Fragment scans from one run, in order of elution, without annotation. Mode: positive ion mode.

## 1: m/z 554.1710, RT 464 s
* 110.106 -> 23;
* 188.930 -> 22;
* 223.065 -> 74;
* 224.053 -> 19;
* 225.046 -> 30;
* 226.036 -> 21;
* 226.061 -> 26;
* 265.021 -> 22;
* 266.992 -> 31;
* 267.022 -> 17;
* 281.050 -> 38;
* 283.034 -> 25;
* 284.998 -> 51;
* 286.001 -> 19;
* 297.070 -> 27;
* 299.065 -> 45;
* 301.053 -> 25;
* 303.014 -> 19;
* 311.146 -> 18;
* 313.919 -> 19;
* 355.065 -> 66;
* 359.066 -> 23;
* 366.167 -> 18;
* 371.058 -> 38;
* 371.091 -> 100;
* 372.098 -> 38;
* 373.089 -> 51;
* 520.153 -> 18

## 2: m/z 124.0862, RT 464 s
* 105.954 -> 6;
* 124.087 -> 100

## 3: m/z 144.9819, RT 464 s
* 98.094 -> 4;
* 103.954 -> 3;
* 121.965 -> 97;
* 122.970 -> 7;
* 123.966 -> 7;
* 131.960 -> 6;
* 144.981 -> 100

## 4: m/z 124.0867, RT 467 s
* 113.109 -> 5;
* 124.084 -> 100

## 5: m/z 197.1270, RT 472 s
* 97.058 -> 100;
* 99.992 -> 36;
* 194.825 -> 38

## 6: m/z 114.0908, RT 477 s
* 111.512 -> 19;
* 114.092 -> 100

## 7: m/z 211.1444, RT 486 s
* 169.084 -> 7;
* 211.144 -> 100

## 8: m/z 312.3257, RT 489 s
* 85.103 -> 46;
* 88.080 -> 84;
* 142.940 -> 74;
* 189.171 -> 41;
* 196.878 -> 13;
* 233.074 -> 23;
* 237.100 -> 44;
* 252.101 -> 56;
* 253.113 -> 38;
* 270.268 -> 100;
* 298.303 -> 23;
* 310.289 -> 85

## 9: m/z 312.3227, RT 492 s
* 153.906 -> 15;
* 241.182 -> 38;
* 270.270 -> 53;
* 273.292 -> 42;
* 293.198 -> 34;
* 310.307 -> 100

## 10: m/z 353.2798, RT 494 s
* 101.039 -> 77;
* 135.039 -> 54;
* 209.079 -> 74;
* 230.131 -> 67;
* 292.143 -> 100;
* 293.006 -> 20;
* 296.126 -> 74;
* 296.287 -> 47;
* 329.283 -> 56;
* 331.250 -> 93;
* 331.306 -> 66;
* 351.239 -> 53;
* 351.288 -> 43

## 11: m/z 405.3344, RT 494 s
* 149.101 -> 94;
* 197.817 -> 34;
* 242.068 -> 25;
* 243.799 -> 36;
* 361.157 -> 68;
* 389.221 -> 58;
* 403.260 -> 100

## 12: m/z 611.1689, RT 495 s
* 198.872 -> 10;
* 207.029 -> 15;
* 223.068 -> 20;
* 225.036 -> 21;
* 225.065 -> 10;
* 249.152 -> 14;
* 267.002 -> 16;
* 268.006 -> 16;
* 270.976 -> 13;
* 281.051 -> 14;
* 283.044 -> 11;
* 285.009 -> 44;
* 287.718 -> 13;
* 297.057 -> 9;
* 298.079 -> 17;
* 300.019 -> 15;
* 355.068 -> 50;
* 356.064 -> 15;
* 359.032 -> 17;
* 371.000 -> 17;
* 371.101 -> 100;
* 372.073 -> 13;
* 373.091 -> 23;
* 429.087 -> 11;
* 446.121 -> 14;
* 447.080 -> 12;
* 597.379 -> 14;
* 609.389 -> 10

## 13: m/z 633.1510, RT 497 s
* 87.044 -> 11;
* 223.057 -> 18;
* 256.799 -> 11;
* 261.891 -> 11;
* 286.008 -> 10;
* 286.992 -> 13;
* 299.019 -> 11;
* 342.015 -> 9;
* 347.191 -> 14;
* 355.066 -> 13;
* 356.052 -> 14;
* 358.080 -> 10;
* 365.319 -> 15;
* 371.095 -> 32;
* 372.097 -> 19;
* 373.094 -> 29;
* 374.109 -> 10;
* 400.736 -> 13;
* 415.281 -> 10;
* 445.287 -> 13;
* 447.121 -> 21;
* 487.795 -> 15;
* 500.820 -> 14;
* 511.448 -> 16;
* 553.135 -> 11;
* 595.367 -> 11;
* 631.376 -> 11;
* 633.150 -> 100

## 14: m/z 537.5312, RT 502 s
* 99.072 -> 8;
* 117.092 -> 6;
* 140.902 -> 5;
* 166.917 -> 7;
* 203.044 -> 9;
* 223.070 -> 11;
* 244.843 -> 5;
* 259.196 -> 6;
* 281.293 -> 34;
* 281.336 -> 7;
* 282.278 -> 100;
* 283.215 -> 5;
* 283.280 -> 24;
* 299.239 -> 8;
* 299.309 -> 55;
* 302.815 -> 6;
* 343.765 -> 6;
* 345.086 -> 7;
* 373.094 -> 7;
* 378.947 -> 6;
* 502.682 -> 6;
* 535.231 -> 6;
* 537.524 -> 61

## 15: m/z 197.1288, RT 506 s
* 142.001 -> 4;
* 153.087 -> 14;
* 180.103 -> 10;
* 197.131 -> 100

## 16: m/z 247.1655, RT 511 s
* 124.039 -> 42;
* 124.084 -> 100;
* 231.106 -> 36

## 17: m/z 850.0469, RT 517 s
* 117.094 -> 28;
* 133.119 -> 18;
* 158.121 -> 21;
* 250.918 -> 21;
* 254.805 -> 19;
* 274.816 -> 28;
* 279.984 -> 26;
* 311.334 -> 26;
* 319.036 -> 13;
* 402.740 -> 12;
* 474.655 -> 16;
* 475.816 -> 13;
* 476.324 -> 15;
* 514.873 -> 14;
* 523.938 -> 24;
* 558.391 -> 14;
* 589.376 -> 17;
* 623.115 -> 14;
* 676.004 -> 29;
* 678.460 -> 19;
* 688.495 -> 24;
* 807.839 -> 15;
* 807.888 -> 18;
* 807.976 -> 100;
* 809.055 -> 13;
* 812.535 -> 22;
* 848.063 -> 16;
* 850.042 -> 23

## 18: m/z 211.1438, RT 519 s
* 86.099 -> 12;
* 211.143 -> 100

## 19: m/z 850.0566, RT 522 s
* 173.994 -> 30;
* 175.136 -> 19;
* 215.164 -> 21;
* 223.067 -> 20;
* 245.932 -> 14;
* 257.776 -> 12;
* 343.762 -> 25;
* 358.929 -> 27;
* 371.094 -> 17;
* 411.934 -> 11;
* 412.917 -> 15;
* 452.728 -> 15;
* 467.111 -> 17;
* 532.984 -> 11;
* 565.953 -> 21;
* 566.320 -> 17;
* 583.979 -> 16;
* 588.146 -> 16;
* 684.043 -> 19;
* 690.496 -> 13;
* 707.132 -> 15;
* 709.174 -> 17;
* 807.869 -> 32;
* 808.014 -> 100;
* 808.932 -> 12;
* 808.974 -> 17;
* 847.478 -> 27;
* 850.048 -> 26

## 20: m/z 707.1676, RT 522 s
* 101.099 -> 4;
* 206.885 -> 4;
* 223.061 -> 6;
* 224.059 -> 6;
* 225.047 -> 4;
* 281.047 -> 4;
* 297.089 -> 4;
* 299.065 -> 11;
* 300.095 -> 4;
* 301.048 -> 6;
* 317.088 -> 3;
* 338.998 -> 4;
* 355.065 -> 3;
* 356.061 -> 5;
* 357.047 -> 5;
* 358.065 -> 7;
* 363.003 -> 3;
* 371.105 -> 8;
* 372.109 -> 11;
* 373.093 -> 17;
* 429.085 -> 4;
* 431.088 -> 7;
* 445.112 -> 6;
* 446.130 -> 13;
* 447.103 -> 6;
* 448.100 -> 6;
* 535.275 -> 5;
* 707.163 -> 100

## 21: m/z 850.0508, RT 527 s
* 225.048 -> 19;
* 228.888 -> 22;
* 233.080 -> 23;
* 236.894 -> 25;
* 254.972 -> 22;
* 257.128 -> 14;
* 277.178 -> 13;
* 293.135 -> 17;
* 327.986 -> 17;
* 359.020 -> 24;
* 359.948 -> 13;
* 376.733 -> 12;
* 411.951 -> 15;
* 429.084 -> 22;
* 451.969 -> 27;
* 452.956 -> 24;
* 459.348 -> 15;
* 468.885 -> 14;
* 494.187 -> 18;
* 595.490 -> 14;
* 635.959 -> 15;
* 655.999 -> 13;
* 675.946 -> 12;
* 695.997 -> 12;
* 788.906 -> 20;
* 807.995 -> 100;
* 808.998 -> 30;
* 823.536 -> 19

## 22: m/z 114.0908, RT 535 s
* 114.058 -> 10;
* 114.091 -> 100;
* 114.130 -> 11

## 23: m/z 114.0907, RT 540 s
* 114.030 -> 17;
* 114.091 -> 100;
* 114.213 -> 7;
* 114.325 -> 9

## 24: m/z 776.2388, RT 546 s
* 167.056 -> 13;
* 223.066 -> 24;
* 224.064 -> 13;
* 225.044 -> 15;
* 266.996 -> 10;
* 281.050 -> 18;
* 285.009 -> 13;
* 297.083 -> 27;
* 299.057 -> 47;
* 300.056 -> 19;
* 301.063 -> 11;
* 355.072 -> 39;
* 356.071 -> 12;
* 359.031 -> 24;
* 371.105 -> 100;
* 372.097 -> 28;
* 373.086 -> 24;
* 389.120 -> 12;
* 445.118 -> 40;
* 446.118 -> 21;
* 503.105 -> 12;
* 504.114 -> 11;
* 505.116 -> 10;
* 519.127 -> 10;
* 519.150 -> 10;
* 520.135 -> 10;
* 663.438 -> 10;
* 693.986 -> 16

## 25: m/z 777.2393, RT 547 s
* 102.097 -> 26;
* 118.125 -> 28;
* 157.127 -> 43;
* 223.067 -> 32;
* 242.073 -> 24;
* 244.935 -> 24;
* 276.959 -> 26;
* 285.013 -> 62;
* 286.008 -> 29;
* 297.081 -> 39;
* 299.065 -> 61;
* 355.065 -> 57;
* 357.082 -> 48;
* 359.032 -> 41;
* 360.045 -> 31;
* 371.097 -> 88;
* 372.112 -> 51;
* 373.094 -> 92;
* 388.981 -> 24;
* 429.109 -> 51;
* 430.039 -> 25;
* 439.211 -> 35;
* 445.115 -> 100;
* 447.110 -> 29;
* 469.978 -> 37;
* 607.409 -> 31;
* 663.467 -> 68;
* 694.000 -> 59

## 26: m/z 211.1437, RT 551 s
* 98.056 -> 93;
* 125.094 -> 55;
* 195.071 -> 100

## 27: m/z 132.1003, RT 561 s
* 86.094 -> 21;
* 121.963 -> 82;
* 122.971 -> 12;
* 132.100 -> 100

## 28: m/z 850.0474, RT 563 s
* 172.073 -> 18;
* 172.116 -> 14;
* 175.140 -> 19;
* 175.974 -> 14;
* 203.122 -> 16;
* 237.938 -> 23;
* 285.010 -> 21;
* 297.079 -> 20;
* 299.062 -> 17;
* 299.937 -> 26;
* 309.220 -> 14;
* 319.941 -> 26;
* 360.917 -> 23;
* 371.092 -> 17;
* 372.085 -> 15;
* 412.015 -> 15;
* 430.124 -> 15;
* 445.147 -> 16;
* 451.936 -> 14;
* 457.084 -> 14;
* 505.021 -> 18;
* 536.288 -> 15;
* 538.985 -> 16;
* 563.974 -> 17;
* 591.480 -> 18;
* 675.990 -> 15;
* 807.873 -> 19;
* 808.005 -> 100

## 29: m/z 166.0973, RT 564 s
* 120.084 -> 17;
* 124.086 -> 26;
* 125.074 -> 19;
* 132.052 -> 11;
* 166.093 -> 100

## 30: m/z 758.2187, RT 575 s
* 109.099 -> 13;
* 132.101 -> 15;
* 167.052 -> 16;
* 194.997 -> 16;
* 239.080 -> 13;
* 239.094 -> 12;
* 266.998 -> 21;
* 281.003 -> 12;
* 281.051 -> 22;
* 282.057 -> 12;
* 295.089 -> 12;
* 297.099 -> 11;
* 299.061 -> 89;
* 301.075 -> 21;
* 342.023 -> 17;
* 359.020 -> 44;
* 363.991 -> 15;
* 415.046 -> 12;
* 417.039 -> 14;
* 475.004 -> 11;
* 503.137 -> 22;
* 505.104 -> 13;
* 539.242 -> 12;
* 663.608 -> 14;
* 702.910 -> 12;
* 755.460 -> 16;
* 755.593 -> 13;
* 758.224 -> 100

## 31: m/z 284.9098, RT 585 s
* 217.882 -> 17;
* 233.856 -> 22;
* 243.886 -> 20;
* 261.894 -> 51;
* 262.920 -> 18;
* 263.899 -> 13;
* 279.911 -> 100;
* 283.039 -> 13;
* 283.107 -> 5;
* 283.147 -> 17;
* 283.192 -> 14

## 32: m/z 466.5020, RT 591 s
* 100.082 -> 5;
* 135.084 -> 9;
* 145.147 -> 7;
* 188.946 -> 7;
* 200.196 -> 8;
* 233.043 -> 7;
* 239.155 -> 9;
* 242.254 -> 8;
* 243.246 -> 14;
* 249.144 -> 7;
* 262.070 -> 7;
* 301.057 -> 5;
* 301.114 -> 6;
* 331.261 -> 5;
* 361.680 -> 3;
* 390.940 -> 8;
* 437.334 -> 9;
* 466.498 -> 100

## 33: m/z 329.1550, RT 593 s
* 197.073 -> 20;
* 217.107 -> 21;
* 239.161 -> 19;
* 259.892 -> 18;
* 280.996 -> 19;
* 281.902 -> 33;
* 282.035 -> 8;
* 285.114 -> 8;
* 329.156 -> 100

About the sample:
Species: Staphylococcus epidermidis
Instrument: maXis
Study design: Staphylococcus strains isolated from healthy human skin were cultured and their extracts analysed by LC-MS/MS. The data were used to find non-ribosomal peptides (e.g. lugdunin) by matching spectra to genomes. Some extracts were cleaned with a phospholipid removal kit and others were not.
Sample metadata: extract: methanol; setting: healthy human skin isolate; medium: Tryptic Soy Broth; material: bacterial culture supernatant extract
Project: Staphylococcus healthy skin isolates
